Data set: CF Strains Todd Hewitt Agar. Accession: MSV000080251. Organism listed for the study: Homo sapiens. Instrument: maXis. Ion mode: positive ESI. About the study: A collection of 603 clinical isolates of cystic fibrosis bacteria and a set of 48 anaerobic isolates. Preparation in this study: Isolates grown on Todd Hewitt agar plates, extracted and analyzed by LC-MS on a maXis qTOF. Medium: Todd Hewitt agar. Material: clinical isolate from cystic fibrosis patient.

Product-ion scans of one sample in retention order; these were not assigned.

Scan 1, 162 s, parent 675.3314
112.081;4
159.071;5
196.142;4
241.077;4
241.131;9
242.145;4
244.128;13
245.128;7
261.122;6
269.120;4
272.001;4
280.129;4
286.155;7
303.134;6
304.157;4
315.843;4
329.183;5
332.144;9
344.052;4
354.211;4
361.008;4
387.194;4
394.379;4
401.163;4
422.326;4
444.241;4
447.194;4
485.237;4
528.274;6
546.285;5
547.292;4
654.378;4
655.059;4
657.361;4
658.299;11
675.330;100

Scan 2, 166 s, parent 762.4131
84.043;20
86.096;18
101.113;17
129.060;20
130.107;32
181.104;17
197.059;24
213.080;22
239.146;44
240.133;42
244.131;66
257.159;36
261.125;17
292.126;33
304.112;19
309.124;17
333.214;18
403.165;20
405.223;18
417.193;19
418.666;21
420.185;32
421.191;41
426.664;20
445.195;27
461.221;18
531.267;27
541.278;18
548.284;24
549.294;18
559.250;17
590.229;19
643.274;17
672.169;17
760.375;19
762.411;100

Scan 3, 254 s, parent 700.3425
199.074;14
229.154;100
230.112;24
230.158;14
243.095;16
244.128;18
263.137;13
288.118;12
298.171;14
300.121;15
314.133;26
323.175;10
343.198;15
360.200;12
395.230;11
420.200;17
423.219;11
428.213;17
440.249;50
441.257;13
461.734;11
473.284;11
488.215;10
502.176;11
503.322;10
534.217;15
581.280;13
591.291;15
602.270;10
627.263;11
627.390;13
642.827;10
647.303;11
648.295;10
697.358;10
697.405;11

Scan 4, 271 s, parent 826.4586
116.077;6
226.126;7
227.099;10
229.154;15
230.116;10
244.126;11
245.110;7
321.856;6
344.182;100
345.182;32
346.383;7
395.259;9
428.216;6
430.229;10
472.236;8
473.235;8
496.319;8
525.303;8
583.321;10
584.335;17
585.330;7
607.836;7
608.339;7
609.330;13
626.350;14
627.347;9
644.670;7
680.394;6
681.487;7
707.407;26
708.415;14
709.398;8
725.417;80
726.421;58
727.430;14
728.409;7

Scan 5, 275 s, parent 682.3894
86.100;10
154.867;9
166.089;9
173.127;18
183.116;10
184.108;15
229.156;26
230.113;39
230.141;10
263.139;20
273.173;9
314.192;10
345.160;9
355.189;18
356.197;10
360.191;100
361.195;12
362.199;18
381.223;9
395.270;10
428.210;11
453.247;10
459.260;14
464.712;9
478.231;10
519.291;9
521.011;9
553.137;10
554.826;9
635.854;10
636.330;12
637.338;13
653.357;29
654.348;16
655.372;13
680.355;10

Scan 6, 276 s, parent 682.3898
101.069;11
119.845;11
173.126;16
195.111;15
197.135;22
203.102;10
226.122;25
227.126;10
229.155;21
230.113;39
244.123;13
252.101;11
263.137;22
303.163;11
308.199;17
315.204;12
324.180;14
325.146;15
360.192;100
361.198;22
393.261;12
395.197;11
432.184;10
451.459;10
453.246;12
454.252;14
478.258;11
540.273;11
573.785;10
576.106;10
635.342;10
638.354;21
648.300;11
653.362;37
654.380;11
655.387;15

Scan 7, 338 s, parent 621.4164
120.080;11
131.002;13
151.007;9
171.076;12
177.048;8
184.099;7
195.030;7
204.922;10
249.039;11
291.933;7
296.194;11
326.021;11
337.225;8
340.988;11
352.944;8
380.024;9
381.953;13
396.934;12
401.223;10
414.216;9
419.240;7
427.083;10
442.160;12
442.804;10
469.179;8
475.994;16
484.944;10
500.054;7
508.908;9
514.493;8
516.262;11
525.344;14
529.050;7
565.255;13
604.289;8
621.414;100

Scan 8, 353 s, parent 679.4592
112.992;9
118.101;14
134.071;11
136.072;14
149.015;8
156.984;7
175.127;10
207.113;10
239.015;10
243.021;13
279.129;11
288.060;7
381.902;11
410.063;10
411.110;8
429.901;11
431.234;11
434.969;8
451.008;10
453.183;10
463.760;7
464.009;10
469.153;7
472.811;8
476.020;8
483.985;7
507.021;10
518.201;9
528.963;13
538.419;10
538.506;11
589.109;8
591.828;9
661.823;7
676.282;7
679.457;100

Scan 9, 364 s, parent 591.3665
115.038;12
164.915;18
168.984;15
195.099;17
212.927;16
226.114;13
227.129;13
245.059;11
249.027;18
268.914;12
300.996;10
304.226;10
340.415;13
358.885;12
358.960;16
365.954;10
375.122;12
377.007;12
377.668;17
386.860;12
403.144;14
409.065;16
421.167;11
423.848;10
454.208;15
460.918;10
470.877;10
474.997;11
488.844;15
495.214;13
501.045;16
527.456;13
529.110;11
546.006;11
558.357;11
591.367;100

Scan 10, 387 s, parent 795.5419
117.097;16
181.094;10
193.053;8
202.075;13
214.164;14
228.975;13
248.945;10
266.109;11
269.130;13
273.189;8
286.114;10
291.237;8
299.130;9
309.135;12
331.134;13
355.204;10
418.829;8
424.438;10
436.153;10
436.880;11
450.977;9
512.984;10
525.267;10
547.829;11
568.858;9
571.145;10
585.492;9
603.991;11
612.458;8
619.192;10
637.810;9
641.350;10
683.021;8
739.039;9
792.530;9
795.546;100

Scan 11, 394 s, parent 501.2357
112.024;9
151.010;8
152.963;8
204.913;8
215.070;7
222.969;7
234.973;10
236.196;6
260.179;9
263.056;9
271.117;8
275.062;6
299.109;8
300.083;8
301.176;8
302.170;7
317.139;14
318.150;10
329.115;8
335.152;100
336.151;23
336.284;6
338.167;9
353.162;27
354.167;13
361.896;7
365.118;7
371.117;7
372.900;8
374.195;7
376.174;8
392.164;7
409.188;47
409.431;9
457.272;7
461.251;7

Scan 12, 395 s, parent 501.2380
145.048;10
149.014;12
211.074;13
235.278;10
238.874;8
265.008;10
278.097;13
282.066;11
285.240;10
317.140;44
319.152;10
320.172;11
324.995;8
326.273;10
328.892;10
335.153;100
337.156;15
344.171;9
352.060;12
353.162;57
353.228;9
354.159;9
389.174;11
409.191;45
409.247;17
410.191;24
411.204;8
414.860;8
421.776;9
443.180;11
455.205;10
459.158;9
460.117;9
465.093;9
481.244;11
499.254;8

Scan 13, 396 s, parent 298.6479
95.088;47
107.049;100
118.921;84
123.078;53
137.097;54
140.924;40
141.021;44
143.099;56
149.013;40
149.059;43
150.066;47
154.940;76
155.105;46
159.067;92
160.073;42
165.092;51
172.077;48
172.954;40
183.103;60
184.081;46
186.967;46
196.948;64
200.108;39
210.965;53
211.173;46
213.955;41
217.072;51
225.111;42
230.974;54
239.163;49
242.121;58
246.984;46
259.071;49
261.078;42
279.100;54
297.085;50

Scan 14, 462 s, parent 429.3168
95.086;9
122.098;9
133.062;6
145.105;6
145.182;4
161.037;5
169.087;7
171.127;10
175.027;8
198.913;11
201.162;7
228.981;10
234.102;5
242.142;4
253.887;7
259.028;9
262.982;8
264.102;8
303.183;6
309.295;10
339.215;7
384.852;9
425.039;8
425.453;5
426.524;5
429.316;100

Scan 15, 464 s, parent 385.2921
82.945;11
134.060;7
164.918;7
172.880;5
175.106;6
188.959;8
207.966;6
208.962;7
214.004;9
228.969;8
237.117;5
271.084;8
273.942;9
273.965;7
281.135;11
307.114;8
324.327;25
325.335;22
326.243;7
327.086;8
333.232;4
338.310;7
344.027;9
370.340;7
383.313;8
385.291;100

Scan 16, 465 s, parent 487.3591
80.948;7
117.959;9
130.085;10
135.003;10
135.991;7
162.094;11
175.032;7
176.065;12
177.090;11
184.950;9
209.132;6
215.137;9
246.121;10
273.123;10
274.123;6
282.062;9
291.132;11
291.156;13
314.188;7
340.313;13
371.209;10
375.180;7
387.165;9
394.052;7
398.194;7
403.252;8
415.252;9
420.127;10
426.327;6
429.275;7
455.060;9
467.338;7
469.291;7
484.362;7
485.325;7
487.362;100

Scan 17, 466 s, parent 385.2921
113.062;11
136.049;12
140.061;5
165.971;11
268.934;8
272.135;7
284.931;11
300.986;7
303.076;7
306.881;13
316.981;6
324.325;37
325.326;14
344.196;9
365.019;11
366.227;9
368.372;5
383.216;5
385.292;100

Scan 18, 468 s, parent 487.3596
110.059;13
174.882;9
177.018;9
186.092;7
192.928;8
205.086;15
215.139;13
216.919;13
224.092;14
231.143;11
239.960;11
240.928;9
259.320;10
273.116;14
289.790;7
290.894;7
307.079;15
318.207;13
320.054;11
366.840;13
371.178;13
410.280;7
412.881;9
419.813;8
449.298;7
470.484;13
480.833;5
487.359;100

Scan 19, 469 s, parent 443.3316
85.060;6
115.038;12
135.993;9
157.081;9
164.933;10
165.090;9
166.092;8
175.029;8
176.068;8
194.116;12
218.094;13
231.004;10
236.169;6
245.802;11
270.021;10
270.044;4
271.201;10
283.255;12
293.180;7
311.867;8
318.147;5
340.323;7
345.192;10
364.058;4
387.254;12
435.956;7
441.336;9
441.457;7
443.332;100

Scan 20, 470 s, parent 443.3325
77.036;7
135.134;10
149.061;5
149.100;13
157.079;6
163.087;7
163.108;8
163.125;7
165.084;9
181.139;7
191.022;8
193.929;7
200.146;9
202.968;6
208.155;7
212.129;5
229.149;9
259.060;6
260.092;5
279.155;6
283.255;8
284.276;8
301.203;6
315.691;7
340.318;11
345.177;5
357.203;5
369.036;6
384.863;5
407.811;8
409.254;6
428.402;6
440.388;7
440.701;5
441.365;4
443.334;100

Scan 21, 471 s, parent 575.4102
123.111;9
129.100;10
143.117;10
145.088;9
183.148;12
185.074;9
206.030;11
216.132;12
230.080;9
249.133;9
257.096;11
298.902;9
310.030;9
323.985;10
325.181;12
339.971;10
341.263;11
370.198;8
374.152;9
379.174;13
380.171;9
401.194;13
418.987;9
431.663;9
434.289;10
460.456;15
463.276;10
466.710;9
483.098;12
483.277;9
485.022;8
521.750;10
573.307;10
573.403;15
573.434;13
575.410;100

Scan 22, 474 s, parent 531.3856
87.043;12
106.982;12
107.085;17
114.964;12
115.077;14
134.018;12
135.112;10
150.010;11
153.130;10
154.946;10
162.132;10
176.070;11
205.160;11
223.186;9
231.966;10
236.160;10
254.217;9
264.161;11
280.086;13
293.178;11
297.006;13
326.018;12
333.966;12
340.024;10
340.897;10
348.192;13
358.166;14
362.294;12
402.483;11
413.266;11
444.332;10
447.350;12
458.145;10
471.780;10
520.077;12
531.391;100

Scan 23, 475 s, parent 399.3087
85.101;14
91.052;13
154.976;8
156.074;10
157.087;10
157.107;13
161.136;14
167.080;11
172.951;13
197.096;9
206.896;15
211.031;10
246.908;11
255.944;8
273.952;11
283.273;11
296.294;8
306.112;10
310.307;11
314.781;6
321.197;10
328.250;9
340.090;6
343.124;10
343.216;6
347.131;6
379.378;5
388.759;8
389.873;5
390.336;15
399.308;100

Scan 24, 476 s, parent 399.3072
121.027;13
154.946;10
157.101;13
161.075;9
162.051;10
177.916;10
183.094;11
184.980;9
204.936;5
225.200;13
243.123;8
267.973;8
397.252;10
399.306;100

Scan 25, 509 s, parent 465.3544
102.090;13
105.910;10
135.007;12
136.014;8
137.066;9
139.049;9
148.974;8
151.076;8
166.990;6
167.141;9
184.947;6
186.942;9
189.006;8
189.099;8
223.061;10
238.853;8
247.245;8
267.261;6
285.023;12
286.285;13
296.786;9
311.294;13
328.315;9
331.221;9
348.195;11
353.224;11
354.229;18
354.327;7
368.346;29
395.003;9
403.104;9
412.385;7
417.353;7
418.507;12
433.371;8
465.351;100

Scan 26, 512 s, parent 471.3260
119.894;26
131.088;28
140.070;59
147.042;29
165.058;23
165.087;87
166.090;22
167.110;28
186.155;29
217.121;24
217.147;23
235.067;29
244.937;26
250.726;37
251.044;37
255.130;23
258.875;37
263.853;24
307.120;25
307.155;23
311.280;34
312.312;23
328.320;29
339.143;22
353.264;24
354.266;22
363.180;34
368.352;100
369.353;40
419.226;23
425.313;24
468.347;24
468.433;31
469.310;32
469.425;34
469.475;24

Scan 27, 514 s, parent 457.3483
111.044;5
151.112;7
160.128;7
176.056;9
183.113;9
192.953;6
199.165;8
223.024;6
253.004;14
277.212;7
288.130;6
311.245;7
389.216;10
397.277;8
414.190;6
425.276;5
429.291;9
443.337;4
457.347;100

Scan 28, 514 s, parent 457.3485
109.069;8
140.064;6
167.128;6
175.079;7
176.007;4
184.034;8
185.889;6
235.174;5
249.905;6
259.208;5
264.939;7
277.209;4
295.230;6
309.176;5
332.336;4
353.220;4
382.286;7
389.240;7
406.295;7
413.257;6
417.174;7
455.327;5
457.349;100

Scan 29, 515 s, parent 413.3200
77.041;12
123.060;13
139.002;13
176.062;13
185.028;12
195.980;9
197.939;10
204.057;10
210.153;10
243.260;6
256.020;8
258.955;13
267.118;13
283.228;11
283.834;9
284.169;11
287.129;5
304.136;9
311.228;11
314.209;7
328.088;7
369.136;10
374.056;10
377.401;6
393.034;5
410.936;9
411.344;11
411.460;5
413.320;100

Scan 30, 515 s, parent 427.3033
105.074;8
125.095;6
175.179;4
176.066;7
185.892;5
218.853;10
242.105;5
242.275;5
252.240;7
255.909;6
260.124;6
281.241;6
311.305;6
324.314;4
327.073;7
343.175;5
346.275;6
369.285;8
383.212;5
389.789;4
410.372;6
425.288;100
425.347;8
427.303;36
